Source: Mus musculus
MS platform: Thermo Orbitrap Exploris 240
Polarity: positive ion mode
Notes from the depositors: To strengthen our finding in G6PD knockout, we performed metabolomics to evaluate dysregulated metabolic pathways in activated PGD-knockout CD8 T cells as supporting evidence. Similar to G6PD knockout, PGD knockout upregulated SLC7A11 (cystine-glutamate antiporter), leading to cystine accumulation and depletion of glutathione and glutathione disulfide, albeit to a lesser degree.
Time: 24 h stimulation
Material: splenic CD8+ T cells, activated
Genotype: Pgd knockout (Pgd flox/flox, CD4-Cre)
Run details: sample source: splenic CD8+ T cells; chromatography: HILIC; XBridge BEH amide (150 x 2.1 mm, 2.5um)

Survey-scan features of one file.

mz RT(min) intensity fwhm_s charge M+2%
144.982 7.32 2.2e5 10 - -
166.072 7.32 8.7e4 12 - -
339.141 7.32 4.4e4 10 1 -
217.014 7.32 3.8e4 9 - -
298.186 7.32 3.7e4 24 - -
182.190 7.32 3.6e4 14 - -
289.046 7.32 3.6e4 9 - -
392.246 7.35 2.0e5 181 - -
250.105 7.35 1.7e5 12 1 -
272.086 7.35 4.6e4 9 - -
260.185 7.38 1.2e5 13 1 -
181.009 7.38 4.3e4 10 - -
195.100 7.38 3.5e4 8 - -
202.078 7.41 5.0e5 10 - -
179.126 7.41 1.8e5 8 - -
175.001 7.41 8.4e4 8 - -
454.110 7.41 7.1e4 20 1 8
231.047 7.41 5.4e4 20 - -
128.953 7.46 1.6e5 11 - -
144.927 7.46 3.8e4 10 - -
181.033 7.51 2.1e5 5 - -
146.027 7.54 1.2e5 20 - -
186.185 7.56 2.1e5 15 1 -
260.973 7.56 8.2e4 16 - -
197.128 7.56 4.9e4 15 - -
202.078 7.59 5.1e5 6 - -
144.982 7.59 5.1e5 16 - -
348.176 7.59 1.5e5 17 - -
239.001 7.59 4.8e4 21 - -
290.123 7.61 1.9e5 17 1 -
312.105 7.61 1.0e5 12 1 -
218.989 7.61 9.1e4 15 - -
534.121 7.61 5.9e4 18 1 -
126.066 7.61 4.0e4 14 - -
361.059 7.64 2.1e5 12 1 -
238.992 7.64 9.4e4 13 - -
339.077 7.64 5.1e4 10 - -
476.976 7.64 5.0e4 13 - -
181.033 7.66 7.1e5 9 1 -
159.051 7.66 2.3e5 10 - -
246.170 7.66 2.1e5 6 - -
383.041 7.66 1.9e5 12 1 -
133.086 7.66 1.7e5 20 - -
122.081 7.66 1.5e5 20 - -
197.007 7.66 5.3e4 12 - -
399.014 7.66 3.8e4 12 - -
161.038 7.69 3.4e5 15 - -
173.078 7.69 2.2e5 55 - -
555.124 7.69 5.6e4 10 1 -
137.068 7.71 4.1e5 6 - -
224.997 7.71 3.4e4 18 - -
189.073 7.74 6.5e4 18 - -
202.078 7.76 5.2e5 14 - -
157.084 7.76 2.7e5 46 - -
187.144 7.76 1.9e5 19 1 -
157.133 7.76 1.6e5 30 - -
186.008 7.81 4.3e4 44 - -
294.227 7.83 8.5e4 25 1 -
144.982 7.86 6.8e5 11 - -
161.038 7.86 5.0e5 9 1 3
151.096 7.86 4.7e5 11 - -
146.980 7.86 3.0e5 30 - -
132.102 7.86 2.8e5 31 - -
128.953 7.86 2.7e5 10 - -
133.086 7.86 2.0e5 11 - -
216.113 7.86 5.6e4 10 - -
228.098 7.88 1.4e5 14 1 -
286.151 7.90 3.6e5 16 1 2
250.080 7.90 1.2e5 16 1 -
128.953 7.97 3.1e5 15 - -
179.035 7.99 1.8e5 26 - -
233.915 8.01 1.6e5 44 1 83
168.946 8.01 3.9e4 23 - -
145.047 8.05 1.6e5 19 - -
206.117 8.05 4.7e4 14 - -
477.021 8.05 3.8e4 12 - -
291.068 8.05 3.6e4 9 - -
202.078 8.07 5.8e5 14 - -
398.084 8.07 5.4e4 19 - -
393.250 8.07 3.7e4 176 - -
265.071 8.09 2.8e5 11 1 -
174.160 8.09 2.4e5 47 - -
419.062 8.09 1.5e5 15 1 -
324.184 8.09 8.6e4 71 - -
146.117 8.09 7.6e4 18 - -
252.939 8.09 4.2e4 83 - -
219.079 8.09 4.1e4 12 - -
247.061 8.09 3.9e4 10 - -
146.980 8.11 3.4e5 23 - -
122.081 8.11 2.2e5 31 - -
180.138 8.11 8.1e4 13 - -
190.143 8.11 7.4e4 41 - -
294.173 8.11 7.1e4 43 - -
413.054 8.11 6.3e4 19 - -
435.036 8.11 4.2e4 13 - -
305.163 8.12 2.7e5 10 1 -
121.966 8.12 1.4e5 26 - -
362.089 8.12 1.0e5 15 - -
173.128 8.12 6.5e4 12 - -
395.195 8.12 5.9e4 29 - -
168.123 8.12 5.7e4 19 - -
397.080 8.14 3.5e5 19 - -
339.133 8.14 2.2e5 11 1 -
186.221 8.14 1.3e5 21 - -
177.112 8.14 8.5e4 20 - -
135.101 8.14 6.8e4 20 - -
359.124 8.14 6.6e4 16 - -
127.098 8.14 6.0e4 9 - -
123.964 8.14 5.2e4 18 - -
506.278 8.14 4.8e4 35 - -
151.096 8.16 6.4e5 25 1 -
132.102 8.16 3.8e5 30 - -
133.086 8.16 2.7e5 29 1 -
178.159 8.16 1.5e5 15 1 -
379.070 8.16 1.5e5 15 1 -
348.177 8.16 1.3e5 28 - -
304.166 8.16 6.3e4 9 - -
310.168 8.16 5.5e4 53 - -
281.048 8.16 5.0e4 12 - -
207.159 8.16 4.3e4 35 - -
191.164 8.16 4.2e4 30 - -
180.102 8.16 4.0e4 21 - -
143.118 8.16 3.5e4 12 - -
335.095 8.17 1.6e5 12 1 -
212.149 8.17 1.1e5 18 - -
184.181 8.17 7.7e4 106 - -
353.098 8.17 7.6e4 13 - -
335.089 8.17 7.5e4 12 1 -
749.190 8.17 7.2e4 14 1 -
731.179 8.17 6.5e4 13 1 -
227.658 8.17 6.1e4 12 - -
185.165 8.17 4.6e4 15 - -
335.127 8.17 4.0e4 11 - -
352.215 8.17 3.4e4 56 - -
357.088 8.19 4.8e5 20 1 4
353.131 8.19 1.8e5 12 1 -
353.105 8.19 1.6e5 12 1 -
452.221 8.19 8.2e4 10 1 -
402.233 8.19 7.9e4 11 - -
373.062 8.19 6.4e4 17 - -
210.196 8.19 5.8e4 13 - -
324.159 8.19 4.9e4 27 - -
753.162 8.19 4.2e4 12 - -
500.152 8.19 4.1e4 14 - -
446.259 8.19 4.0e4 13 - -
771.172 8.19 3.9e4 14 - -
353.139 8.19 3.7e4 12 - -
337.142 8.19 3.6e4 16 - -
745.269 8.19 3.4e4 11 - -
122.096 8.21 3.7e5 113 - -
381.112 8.21 2.1e5 9 1 -
267.077 8.21 1.1e5 8 - -
190.107 8.21 6.1e4 6 - -
439.164 8.21 4.4e4 7 - -
279.159 8.21 4.3e4 124 - -
239.114 8.21 3.9e4 8 - -
172.097 8.21 3.6e4 12 - -
202.078 8.22 6.6e5 28 - -
245.095 8.22 5.6e5 7 1 4
309.127 8.22 4.0e5 13 1 4
391.073 8.22 3.6e5 12 1 8
160.043 8.22 2.5e5 14 1 -
727.208 8.22 2.1e5 10 1 -
705.226 8.22 1.6e5 10 1 -
358.207 8.22 1.4e5 10 1 -
367.180 8.22 1.1e5 10 1 -
579.194 8.22 5.5e4 6 1 -
297.154 8.22 5.1e4 8 - -
354.105 8.22 3.9e4 14 - -
195.117 8.22 3.7e4 30 - -
197.127 8.22 3.4e4 20 - -
314.181 8.24 1.6e5 9 1 -
594.209 8.24 1.5e5 7 1 -
319.223 8.24 9.9e4 6 - -
166.081 8.24 8.8e4 9 - -
202.107 8.24 8.5e4 7 - -
227.659 8.24 6.9e4 11 - -
410.174 8.24 6.4e4 6 - -
518.195 8.24 5.9e4 7 1 -
610.184 8.24 5.9e4 34 - -
486.188 8.24 5.5e4 6 - -
303.149 8.25 6.3e5 10 1 -
461.211 8.25 4.8e5 6 1 -
557.206 8.25 1.4e5 10 1 -
270.154 8.25 6.7e4 11 - -
424.208 8.25 5.6e4 7 - -
376.188 8.25 4.0e4 7 - -
356.124 8.25 3.4e4 14 - -
258.074 8.27 5.1e5 9 1 5
189.074 8.27 3.6e5 25 - -
240.180 8.27 1.3e5 35 - -
253.128 8.27 1.1e5 9 - -
449.337 8.27 7.0e4 97 1 -
166.079 8.27 4.1e4 13 - -
451.047 8.27 3.5e4 17 - -
244.154 8.29 5.3e4 17 - -
275.110 8.29 4.9e4 13 - -
616.191 8.29 4.4e4 9 1 -
264.082 8.32 5.4e4 20 - -
424.192 8.32 4.5e4 9 - -
